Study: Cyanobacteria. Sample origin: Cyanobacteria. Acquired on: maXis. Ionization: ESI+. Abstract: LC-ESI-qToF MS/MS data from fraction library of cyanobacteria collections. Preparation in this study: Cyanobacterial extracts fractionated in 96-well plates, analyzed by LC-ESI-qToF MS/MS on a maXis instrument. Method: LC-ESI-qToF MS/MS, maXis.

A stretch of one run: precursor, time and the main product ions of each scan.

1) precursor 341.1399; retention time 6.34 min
| m/z | rel. int. |
|---|---|
| 74.978 | 6 |
| 108.081 | 7 |
| 135.011 | 7 |
| 172.118 | 7 |
| 206.107 | 7 |
| 229.008 | 6 |
| 283.169 | 10 |
| 298.005 | 6 |
| 298.123 | 8 |
| 301.140 | 100 |
| 302.144 | 24 |
| 327.206 | 7 |
| 339.019 | 6 |
| 339.201 | 12 |

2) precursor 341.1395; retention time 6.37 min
| m/z | rel. int. |
|---|---|
| 180.092 | 8 |
| 209.132 | 13 |
| 240.786 | 8 |
| 241.197 | 10 |
| 260.866 | 8 |
| 283.167 | 28 |
| 284.174 | 8 |
| 295.193 | 8 |
| 297.076 | 8 |
| 299.166 | 14 |
| 301.140 | 100 |
| 303.187 | 11 |
| 324.219 | 8 |
| 339.190 | 8 |

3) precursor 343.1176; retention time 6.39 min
| m/z | rel. int. |
|---|---|
| 145.105 | 8 |
| 201.159 | 10 |
| 283.161 | 16 |
| 284.165 | 13 |
| 285.178 | 10 |
| 301.139 | 100 |
| 301.174 | 46 |
| 302.143 | 38 |
| 302.178 | 9 |
| 303.187 | 45 |
| 321.204 | 13 |
| 328.193 | 10 |
| 341.202 | 24 |
| 341.273 | 12 |

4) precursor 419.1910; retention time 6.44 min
| m/z | rel. int. |
|---|---|
| 157.058 | 75 |
| 171.065 | 65 |
| 193.077 | 74 |
| 229.206 | 78 |
| 233.120 | 83 |
| 311.842 | 81 |
| 337.110 | 69 |
| 339.130 | 76 |
| 339.188 | 69 |
| 352.274 | 75 |
| 364.995 | 68 |
| 381.159 | 100 |
| 394.233 | 69 |
| 417.246 | 76 |

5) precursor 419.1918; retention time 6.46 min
| m/z | rel. int. |
|---|---|
| 127.148 | 69 |
| 139.069 | 71 |
| 140.061 | 83 |
| 175.010 | 76 |
| 215.064 | 70 |
| 219.028 | 65 |
| 232.116 | 83 |
| 233.169 | 86 |
| 272.167 | 74 |
| 294.141 | 72 |
| 317.185 | 71 |
| 330.211 | 71 |
| 343.224 | 100 |
| 379.213 | 88 |

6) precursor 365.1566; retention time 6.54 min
| m/z | rel. int. |
|---|---|
| 153.059 | 15 |
| 226.125 | 15 |
| 226.950 | 30 |
| 242.203 | 14 |
| 256.084 | 16 |
| 285.187 | 15 |
| 286.311 | 21 |
| 286.358 | 14 |
| 288.899 | 15 |
| 326.100 | 15 |
| 327.227 | 100 |
| 363.164 | 59 |
| 363.209 | 29 |
| 363.247 | 27 |

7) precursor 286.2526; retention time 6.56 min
| m/z | rel. int. |
|---|---|
| 109.099 | 52 |
| 133.107 | 55 |
| 138.018 | 48 |
| 144.105 | 48 |
| 147.114 | 82 |
| 148.122 | 54 |
| 164.103 | 50 |
| 201.085 | 58 |
| 203.174 | 100 |
| 230.059 | 60 |
| 259.255 | 50 |
| 267.208 | 58 |
| 269.231 | 83 |
| 284.329 | 73 |

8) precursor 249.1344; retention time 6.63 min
| m/z | rel. int. |
|---|---|
| 119.085 | 31 |
| 133.100 | 24 |
| 147.115 | 18 |
| 153.093 | 19 |
| 161.095 | 23 |
| 167.104 | 27 |
| 173.129 | 17 |
| 174.134 | 17 |
| 175.147 | 18 |
| 189.162 | 54 |
| 190.163 | 17 |
| 217.157 | 100 |
| 233.150 | 25 |
| 247.203 | 18 |

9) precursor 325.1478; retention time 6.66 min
| m/z | rel. int. |
|---|---|
| 108.025 | 54 |
| 119.084 | 43 |
| 137.100 | 43 |
| 142.075 | 42 |
| 277.098 | 51 |
| 281.233 | 43 |
| 285.275 | 70 |
| 286.308 | 100 |
| 287.166 | 48 |
| 289.220 | 67 |
| 297.684 | 49 |
| 304.697 | 43 |
| 323.190 | 91 |
| 323.271 | 53 |

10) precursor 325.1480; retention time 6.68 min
| m/z | rel. int. |
|---|---|
| 111.117 | 40 |
| 126.063 | 44 |
| 141.850 | 37 |
| 173.133 | 38 |
| 186.064 | 38 |
| 211.022 | 37 |
| 243.164 | 42 |
| 244.170 | 37 |
| 267.226 | 40 |
| 277.249 | 40 |
| 285.277 | 46 |
| 286.309 | 100 |
| 287.162 | 51 |
| 323.190 | 52 |

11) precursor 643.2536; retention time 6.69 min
| m/z | rel. int. |
|---|---|
| 132.985 | 7 |
| 245.107 | 7 |
| 301.138 | 9 |
| 301.224 | 7 |
| 302.145 | 11 |
| 320.193 | 7 |
| 343.235 | 7 |
| 363.070 | 8 |
| 363.248 | 10 |
| 365.229 | 100 |
| 366.232 | 28 |
| 639.381 | 9 |
| 640.400 | 8 |
| 641.409 | 7 |

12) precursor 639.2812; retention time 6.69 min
| m/z | rel. int. |
|---|---|
| 185.131 | 12 |
| 224.930 | 8 |
| 226.953 | 9 |
| 243.947 | 9 |
| 301.141 | 21 |
| 361.237 | 8 |
| 363.199 | 9 |
| 363.264 | 14 |
| 365.232 | 100 |
| 366.237 | 11 |
| 407.270 | 10 |
| 411.308 | 11 |
| 413.243 | 9 |
| 460.237 | 9 |

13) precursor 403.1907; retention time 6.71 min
| m/z | rel. int. |
|---|---|
| 125.098 | 18 |
| 135.000 | 25 |
| 177.129 | 17 |
| 233.153 | 21 |
| 274.120 | 18 |
| 325.213 | 22 |
| 327.230 | 83 |
| 340.380 | 17 |
| 366.360 | 17 |
| 370.949 | 19 |
| 383.263 | 18 |
| 401.224 | 100 |
| 401.271 | 20 |
| 401.286 | 18 |

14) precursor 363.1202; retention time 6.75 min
| m/z | rel. int. |
|---|---|
| 151.111 | 26 |
| 243.165 | 50 |
| 259.118 | 44 |
| 285.220 | 32 |
| 286.310 | 39 |
| 301.134 | 41 |
| 302.140 | 32 |
| 323.102 | 51 |
| 323.198 | 40 |
| 325.089 | 53 |
| 325.212 | 100 |
| 343.215 | 26 |
| 361.191 | 38 |
| 361.236 | 27 |

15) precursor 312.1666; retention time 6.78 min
| m/z | rel. int. |
|---|---|
| 149.019 | 81 |
| 150.056 | 68 |
| 159.120 | 67 |
| 162.098 | 83 |
| 201.077 | 64 |
| 237.169 | 67 |
| 245.032 | 67 |
| 253.157 | 67 |
| 253.248 | 65 |
| 263.131 | 69 |
| 267.200 | 67 |
| 298.901 | 70 |
| 309.219 | 64 |
| 310.131 | 100 |

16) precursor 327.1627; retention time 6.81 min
| m/z | rel. int. |
|---|---|
| 118.075 | 9 |
| 145.105 | 11 |
| 169.114 | 8 |
| 170.135 | 8 |
| 189.160 | 8 |
| 197.154 | 10 |
| 202.173 | 10 |
| 232.932 | 9 |
| 242.085 | 8 |
| 254.206 | 8 |
| 286.305 | 12 |
| 307.162 | 8 |
| 312.236 | 10 |
| 325.214 | 100 |

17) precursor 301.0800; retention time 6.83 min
| m/z | rel. int. |
|---|---|
| 149.130 | 66 |
| 154.837 | 49 |
| 161.131 | 43 |
| 175.144 | 52 |
| 197.134 | 45 |
| 219.169 | 53 |
| 227.176 | 69 |
| 239.215 | 45 |
| 243.167 | 61 |
| 259.166 | 97 |
| 285.177 | 68 |
| 285.221 | 100 |
| 299.157 | 91 |
| 299.241 | 46 |

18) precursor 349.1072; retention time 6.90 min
| m/z | rel. int. |
|---|---|
| 149.099 | 51 |
| 158.103 | 34 |
| 219.171 | 51 |
| 260.161 | 87 |
| 271.212 | 35 |
| 278.891 | 40 |
| 302.172 | 100 |
| 305.203 | 43 |
| 305.255 | 31 |
| 309.199 | 75 |
| 310.223 | 32 |
| 315.192 | 37 |
| 347.125 | 44 |
| 347.243 | 51 |

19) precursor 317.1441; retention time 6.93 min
| m/z | rel. int. |
|---|---|
| 128.059 | 28 |
| 133.108 | 25 |
| 149.055 | 39 |
| 171.117 | 27 |
| 217.056 | 26 |
| 227.176 | 27 |
| 233.129 | 29 |
| 238.108 | 30 |
| 257.206 | 28 |
| 273.182 | 26 |
| 301.209 | 26 |
| 315.100 | 33 |
| 315.151 | 47 |
| 315.228 | 100 |

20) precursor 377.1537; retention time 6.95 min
| m/z | rel. int. |
|---|---|
| 110.954 | 19 |
| 131.084 | 19 |
| 149.133 | 23 |
| 163.112 | 18 |
| 216.109 | 18 |
| 225.135 | 20 |
| 232.133 | 18 |
| 243.946 | 19 |
| 299.193 | 26 |
| 301.139 | 41 |
| 309.201 | 38 |
| 314.263 | 19 |
| 374.979 | 100 |
| 375.238 | 30 |

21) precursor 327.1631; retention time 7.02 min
| m/z | rel. int. |
|---|---|
| 116.057 | 16 |
| 117.067 | 16 |
| 119.083 | 26 |
| 139.032 | 31 |
| 143.082 | 26 |
| 157.098 | 16 |
| 161.071 | 42 |
| 193.014 | 16 |
| 270.188 | 21 |
| 274.895 | 17 |
| 286.308 | 28 |
| 287.234 | 18 |
| 325.087 | 97 |
| 325.210 | 100 |

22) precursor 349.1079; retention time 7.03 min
| m/z | rel. int. |
|---|---|
| 119.085 | 23 |
| 142.079 | 13 |
| 149.128 | 14 |
| 165.125 | 36 |
| 171.114 | 14 |
| 186.131 | 14 |
| 206.127 | 14 |
| 282.117 | 13 |
| 287.237 | 35 |
| 305.246 | 14 |
| 306.112 | 15 |
| 309.177 | 19 |
| 347.070 | 100 |
| 347.251 | 18 |

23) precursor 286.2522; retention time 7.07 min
| m/z | rel. int. |
|---|---|
| 121.103 | 36 |
| 149.137 | 41 |
| 173.143 | 37 |
| 185.132 | 38 |
| 189.157 | 37 |
| 203.179 | 39 |
| 213.163 | 38 |
| 217.156 | 46 |
| 241.176 | 44 |
| 247.199 | 36 |
| 259.201 | 36 |
| 259.254 | 36 |
| 269.225 | 62 |
| 284.330 | 100 |

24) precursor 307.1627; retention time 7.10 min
| m/z | rel. int. |
|---|---|
| 135.005 | 34 |
| 160.127 | 32 |
| 161.135 | 34 |
| 175.144 | 40 |
| 199.148 | 34 |
| 216.771 | 44 |
| 223.160 | 34 |
| 260.172 | 37 |
| 261.179 | 100 |
| 287.231 | 94 |
| 289.250 | 41 |
| 305.159 | 53 |
| 305.205 | 85 |
| 305.245 | 52 |

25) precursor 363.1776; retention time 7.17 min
| m/z | rel. int. |
|---|---|
| 109.101 | 36 |
| 158.965 | 36 |
| 201.170 | 38 |
| 212.101 | 43 |
| 285.221 | 62 |
| 307.200 | 83 |
| 309.209 | 51 |
| 321.013 | 46 |
| 322.208 | 37 |
| 323.196 | 49 |
| 325.213 | 86 |
| 327.228 | 40 |
| 360.226 | 100 |
| 361.232 | 100 |

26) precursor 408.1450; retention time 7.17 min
| m/z | rel. int. |
|---|---|
| 105.068 | 49 |
| 137.091 | 55 |
| 151.069 | 50 |
| 166.123 | 50 |
| 205.868 | 52 |
| 227.141 | 50 |
| 233.096 | 53 |
| 283.118 | 52 |
| 325.237 | 48 |
| 328.233 | 85 |
| 359.296 | 50 |
| 369.242 | 100 |
| 405.276 | 68 |
| 406.253 | 58 |

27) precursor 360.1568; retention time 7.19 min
| m/z | rel. int. |
|---|---|
| 161.134 | 18 |
| 211.062 | 18 |
| 224.960 | 19 |
| 277.212 | 20 |
| 301.139 | 100 |
| 302.138 | 24 |
| 317.244 | 26 |
| 319.165 | 27 |
| 321.184 | 21 |
| 323.262 | 25 |
| 324.263 | 18 |
| 357.200 | 20 |
| 357.232 | 19 |
| 358.225 | 39 |

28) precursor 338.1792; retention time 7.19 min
| m/z | rel. int. |
|---|---|
| 105.072 | 35 |
| 157.098 | 14 |
| 182.103 | 14 |
| 196.127 | 13 |
| 200.105 | 100 |
| 201.104 | 16 |
| 213.151 | 21 |
| 214.118 | 22 |
| 231.095 | 13 |
| 277.212 | 29 |
| 295.225 | 15 |
| 301.162 | 15 |
| 307.786 | 17 |
| 323.259 | 16 |

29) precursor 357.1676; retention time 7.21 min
| m/z | rel. int. |
|---|---|
| 119.089 | 57 |
| 133.081 | 55 |
| 133.102 | 57 |
| 154.122 | 57 |
| 187.088 | 53 |
| 227.108 | 59 |
| 232.164 | 57 |
| 253.138 | 60 |
| 277.236 | 60 |
| 295.227 | 100 |
| 301.141 | 74 |
| 305.257 | 59 |
| 317.257 | 55 |
| 355.223 | 84 |

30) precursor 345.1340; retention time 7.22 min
| m/z | rel. int. |
|---|---|
| 132.094 | 38 |
| 133.097 | 36 |
| 144.067 | 42 |
| 161.092 | 43 |
| 167.150 | 36 |
| 171.114 | 51 |
| 173.098 | 43 |
| 181.156 | 36 |
| 286.310 | 58 |
| 287.196 | 54 |
| 327.201 | 38 |
| 327.228 | 52 |
| 343.184 | 45 |
| 343.218 | 100 |

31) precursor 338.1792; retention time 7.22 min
| m/z | rel. int. |
|---|---|
| 105.068 | 17 |
| 137.133 | 17 |
| 182.090 | 16 |
| 186.134 | 16 |
| 189.162 | 19 |
| 200.105 | 100 |
| 201.104 | 31 |
| 211.169 | 16 |
| 214.126 | 15 |
| 268.174 | 16 |
| 277.177 | 43 |
| 293.211 | 52 |
| 294.209 | 21 |
| 301.136 | 16 |

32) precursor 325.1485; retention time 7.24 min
| m/z | rel. int. |
|---|---|
| 109.064 | 27 |
| 119.088 | 25 |
| 135.115 | 22 |
| 137.063 | 21 |
| 149.026 | 27 |
| 149.157 | 25 |
| 183.108 | 30 |
| 245.216 | 22 |
| 253.156 | 22 |
| 277.180 | 100 |
| 296.147 | 24 |
| 323.188 | 33 |
| 323.214 | 31 |
| 323.258 | 22 |

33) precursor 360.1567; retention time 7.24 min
| m/z | rel. int. |
|---|---|
| 145.103 | 63 |
| 149.089 | 48 |
| 176.016 | 62 |
| 203.138 | 57 |
| 283.167 | 52 |
| 286.317 | 51 |
| 301.012 | 50 |
| 301.144 | 51 |
| 307.238 | 60 |
| 316.190 | 100 |
| 331.213 | 48 |
| 333.182 | 53 |
| 337.208 | 54 |
| 342.166 | 54 |

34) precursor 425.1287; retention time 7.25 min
| m/z | rel. int. |
|---|---|
| 145.062 | 57 |
| 149.095 | 61 |
| 195.117 | 56 |
| 203.093 | 62 |
| 257.059 | 67 |
| 273.721 | 67 |
| 282.147 | 57 |
| 285.197 | 73 |
| 288.922 | 70 |
| 343.234 | 56 |
| 379.246 | 57 |
| 388.167 | 100 |
| 397.851 | 60 |
| 423.254 | 85 |

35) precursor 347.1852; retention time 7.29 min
| m/z | rel. int. |
|---|---|
| 119.097 | 13 |
| 147.121 | 12 |
| 173.129 | 11 |
| 199.149 | 12 |
| 203.186 | 11 |
| 215.146 | 13 |
| 237.157 | 13 |
| 249.193 | 11 |
| 287.211 | 14 |
| 312.144 | 14 |
| 329.241 | 15 |
| 330.248 | 13 |
| 345.128 | 23 |
| 345.239 | 100 |

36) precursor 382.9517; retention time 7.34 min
| m/z | rel. int. |
|---|---|
| 101.004 | 25 |
| 172.128 | 20 |
| 218.120 | 22 |
| 284.109 | 22 |
| 289.075 | 22 |
| 325.218 | 22 |
| 339.204 | 20 |
| 343.224 | 27 |
| 345.057 | 50 |
| 348.052 | 37 |
| 349.048 | 53 |
| 364.204 | 22 |
| 367.214 | 20 |
| 381.031 | 100 |

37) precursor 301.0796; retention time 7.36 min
| m/z | rel. int. |
|---|---|
| 77.023 | 59 |
| 136.128 | 51 |
| 137.138 | 50 |
| 163.113 | 51 |
| 170.114 | 64 |
| 186.137 | 59 |
| 191.138 | 51 |
| 197.135 | 50 |
| 213.131 | 53 |
| 263.189 | 86 |
| 285.187 | 96 |
| 299.167 | 100 |
| 299.191 | 59 |
| 299.216 | 77 |

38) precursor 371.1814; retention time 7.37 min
| m/z | rel. int. |
|---|---|
| 135.079 | 23 |
| 159.115 | 23 |
| 199.146 | 26 |
| 227.123 | 24 |
| 258.977 | 24 |
| 311.229 | 43 |
| 313.210 | 23 |
| 329.166 | 60 |
| 329.241 | 36 |
| 330.157 | 23 |
| 332.217 | 26 |
| 354.237 | 26 |
| 369.233 | 100 |
| 369.372 | 25 |

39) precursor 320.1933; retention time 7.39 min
| m/z | rel. int. |
|---|---|
| 126.052 | 40 |
| 133.099 | 20 |
| 146.104 | 24 |
| 182.116 | 100 |
| 183.122 | 36 |
| 184.129 | 21 |
| 203.144 | 40 |
| 257.189 | 37 |
| 274.143 | 33 |
| 275.203 | 34 |
| 281.182 | 24 |
| 300.212 | 28 |
| 303.237 | 34 |
| 318.205 | 24 |

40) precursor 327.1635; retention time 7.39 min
| m/z | rel. int. |
|---|---|
| 133.106 | 53 |
| 153.093 | 56 |
| 157.098 | 55 |
| 187.142 | 100 |
| 211.030 | 53 |
| 245.077 | 60 |
| 254.214 | 60 |
| 259.165 | 69 |
| 285.230 | 54 |
| 285.274 | 73 |
| 286.302 | 62 |
| 287.062 | 53 |
| 325.143 | 54 |
| 325.219 | 85 |

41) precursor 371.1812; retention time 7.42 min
| m/z | rel. int. |
|---|---|
| 131.085 | 8 |
| 166.867 | 8 |
| 229.097 | 8 |
| 301.137 | 8 |
| 301.931 | 8 |
| 326.176 | 8 |
| 327.244 | 8 |
| 329.169 | 100 |
| 329.245 | 11 |
| 330.173 | 40 |
| 330.229 | 9 |
| 353.241 | 9 |
| 368.221 | 12 |
| 369.066 | 10 |

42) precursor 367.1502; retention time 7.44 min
| m/z | rel. int. |
|---|---|
| 75.922 | 6 |
| 121.062 | 6 |
| 129.026 | 7 |
| 203.178 | 6 |
| 210.143 | 6 |
| 249.176 | 7 |
| 301.146 | 7 |
| 326.242 | 100 |
| 327.245 | 23 |
| 328.247 | 7 |
| 329.170 | 53 |
| 330.177 | 6 |
| 344.255 | 13 |
| 351.196 | 6 |

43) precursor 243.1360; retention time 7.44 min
| m/z | rel. int. |
|---|---|
| 143.082 | 11 |
| 156.064 | 14 |
| 171.092 | 14 |
| 172.095 | 10 |
| 185.102 | 15 |
| 186.114 | 100 |
| 187.118 | 15 |
| 198.111 | 11 |
| 200.130 | 26 |
| 201.137 | 21 |
| 213.137 | 41 |
| 214.138 | 12 |
| 228.160 | 69 |
| 229.163 | 14 |

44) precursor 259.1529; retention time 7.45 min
| m/z | rel. int. |
|---|---|
| 95.083 | 36 |
| 119.082 | 40 |
| 123.116 | 100 |
| 135.076 | 73 |
| 137.093 | 82 |
| 138.096 | 33 |
| 145.103 | 59 |
| 159.117 | 35 |
| 161.131 | 46 |
| 199.144 | 37 |
| 201.164 | 90 |
| 203.140 | 39 |
| 241.192 | 44 |
| 257.099 | 64 |

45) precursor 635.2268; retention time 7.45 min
| m/z | rel. int. |
|---|---|
| 217.044 | 5 |
| 301.138 | 4 |
| 302.141 | 5 |
| 304.266 | 4 |
| 319.225 | 4 |
| 326.244 | 12 |
| 329.169 | 100 |
| 329.243 | 14 |
| 330.173 | 22 |
| 331.175 | 7 |
| 331.222 | 4 |
| 332.189 | 3 |
| 337.230 | 4 |
| 633.428 | 4 |

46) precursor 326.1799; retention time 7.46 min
| m/z | rel. int. |
|---|---|
| 121.101 | 74 |
| 129.049 | 47 |
| 217.043 | 56 |
| 235.142 | 44 |
| 242.897 | 47 |
| 249.187 | 47 |
| 258.159 | 41 |
| 269.227 | 100 |
| 277.166 | 53 |
| 282.184 | 42 |
| 286.278 | 52 |
| 286.308 | 64 |
| 299.034 | 41 |
| 307.255 | 51 |

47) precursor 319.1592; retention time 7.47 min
| m/z | rel. int. |
|---|---|
| 137.056 | 24 |
| 143.084 | 24 |
| 149.026 | 30 |
| 149.094 | 25 |
| 149.131 | 22 |
| 177.161 | 22 |
| 187.109 | 28 |
| 219.139 | 22 |
| 228.044 | 23 |
| 261.130 | 22 |
| 288.101 | 24 |
| 317.159 | 22 |
| 317.208 | 100 |
| 317.246 | 56 |

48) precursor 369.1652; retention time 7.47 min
| m/z | rel. int. |
|---|---|
| 107.084 | 5 |
| 149.138 | 4 |
| 216.971 | 4 |
| 243.095 | 4 |
| 269.240 | 4 |
| 302.136 | 5 |
| 307.203 | 5 |
| 326.243 | 100 |
| 327.246 | 20 |
| 328.251 | 13 |
| 329.169 | 8 |
| 330.173 | 9 |
| 344.252 | 16 |
| 367.220 | 23 |

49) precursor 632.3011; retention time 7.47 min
| m/z | rel. int. |
|---|---|
| 217.042 | 9 |
| 301.145 | 11 |
| 302.141 | 8 |
| 310.238 | 7 |
| 319.221 | 18 |
| 326.244 | 100 |
| 327.245 | 29 |
| 329.170 | 65 |
| 329.210 | 14 |
| 329.243 | 21 |
| 330.172 | 29 |
| 331.229 | 8 |
| 333.243 | 7 |
| 630.510 | 13 |

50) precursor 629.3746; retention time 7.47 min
| m/z | rel. int. |
|---|---|
| 319.222 | 11 |
| 326.242 | 100 |
| 327.245 | 26 |
| 329.169 | 39 |
| 329.245 | 13 |
| 330.172 | 9 |
| 331.220 | 9 |
| 331.268 | 7 |
| 332.177 | 7 |
| 344.249 | 19 |
| 345.198 | 10 |
| 369.238 | 13 |
| 434.390 | 6 |
| 479.423 | 6 |

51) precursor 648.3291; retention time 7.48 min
| m/z | rel. int. |
|---|---|
| 123.119 | 6 |
| 207.103 | 6 |
| 227.107 | 5 |
| 263.214 | 7 |
| 301.140 | 21 |
| 326.239 | 6 |
| 327.253 | 5 |
| 329.242 | 5 |
| 341.166 | 7 |
| 341.205 | 8 |
| 343.219 | 10 |
| 345.202 | 100 |
| 346.205 | 22 |
| 347.216 | 10 |

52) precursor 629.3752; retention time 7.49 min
| m/z | rel. int. |
|---|---|
| 201.068 | 6 |
| 326.243 | 100 |
| 327.245 | 23 |
| 328.222 | 4 |
| 329.171 | 13 |
| 329.242 | 11 |
| 344.255 | 13 |
| 345.254 | 5 |
| 363.275 | 4 |
| 369.237 | 10 |
| 370.241 | 7 |
| 378.928 | 4 |
| 609.319 | 4 |
| 627.415 | 4 |

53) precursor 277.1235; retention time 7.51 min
| m/z | rel. int. |
|---|---|
| 91.059 | 8 |
| 131.085 | 11 |
| 133.913 | 8 |
| 149.022 | 100 |
| 155.067 | 9 |
| 190.085 | 9 |
| 191.182 | 10 |
| 205.086 | 8 |
| 217.117 | 9 |
| 221.160 | 11 |
| 235.206 | 8 |
| 241.197 | 8 |
| 249.154 | 8 |
| 275.196 | 14 |

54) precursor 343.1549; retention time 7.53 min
| m/z | rel. int. |
|---|---|
| 109.064 | 23 |
| 115.997 | 30 |
| 145.100 | 26 |
| 157.105 | 25 |
| 159.117 | 24 |
| 194.051 | 24 |
| 212.153 | 26 |
| 253.150 | 28 |
| 296.928 | 29 |
| 299.192 | 24 |
| 301.143 | 100 |
| 326.243 | 37 |
| 327.247 | 24 |
| 341.260 | 57 |

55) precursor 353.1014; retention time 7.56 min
| m/z | rel. int. |
|---|---|
| 122.937 | 3 |
| 171.005 | 4 |
| 189.015 | 37 |
| 190.016 | 2 |
| 271.092 | 100 |
| 271.125 | 2 |
| 272.096 | 13 |
| 273.098 | 2 |
| 289.105 | 2 |
| 311.233 | 3 |
| 312.121 | 2 |
| 351.208 | 2 |

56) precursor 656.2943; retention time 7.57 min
| m/z | rel. int. |
|---|---|
| 171.006 | 8 |
| 178.959 | 6 |
| 189.014 | 10 |
| 269.171 | 5 |
| 271.089 | 14 |
| 272.096 | 6 |
| 325.238 | 11 |
| 327.228 | 11 |
| 329.174 | 8 |
| 329.241 | 24 |
| 331.219 | 7 |
| 353.170 | 100 |
| 354.173 | 21 |
| 355.182 | 6 |

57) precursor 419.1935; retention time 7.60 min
| m/z | rel. int. |
|---|---|
| 189.012 | 14 |
| 209.152 | 6 |
| 238.991 | 9 |
| 251.146 | 5 |
| 258.007 | 8 |
| 272.100 | 6 |
| 335.176 | 5 |
| 353.169 | 100 |
| 354.173 | 16 |
| 354.220 | 20 |
| 355.170 | 7 |
| 355.225 | 9 |
| 416.222 | 10 |
| 417.227 | 8 |

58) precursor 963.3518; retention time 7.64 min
| m/z | rel. int. |
|---|---|
| 133.065 | 62 |
| 153.083 | 64 |
| 205.079 | 73 |
| 226.949 | 96 |
| 230.119 | 72 |
| 275.172 | 63 |
| 294.936 | 59 |
| 295.124 | 79 |
| 313.191 | 66 |
| 395.185 | 100 |
| 507.103 | 66 |
| 559.297 | 66 |
| 960.518 | 97 |
| 961.512 | 82 |

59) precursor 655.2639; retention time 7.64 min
| m/z | rel. int. |
|---|---|
| 171.000 | 8 |
| 189.013 | 22 |
| 190.017 | 6 |
| 271.092 | 23 |
| 272.094 | 15 |
| 289.125 | 6 |
| 319.220 | 7 |
| 323.258 | 7 |
| 329.240 | 25 |
| 351.210 | 7 |
| 353.170 | 100 |
| 354.172 | 34 |
| 355.180 | 7 |
| 356.253 | 8 |

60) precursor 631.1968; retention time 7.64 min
| m/z | rel. int. |
|---|---|
| 110.105 | 10 |
| 189.015 | 21 |
| 190.017 | 10 |
| 271.092 | 18 |
| 301.139 | 23 |
| 327.227 | 13 |
| 329.241 | 11 |
| 331.215 | 9 |
| 331.249 | 12 |
| 343.197 | 10 |
| 353.169 | 100 |
| 354.168 | 17 |
| 516.172 | 10 |
| 629.401 | 12 |
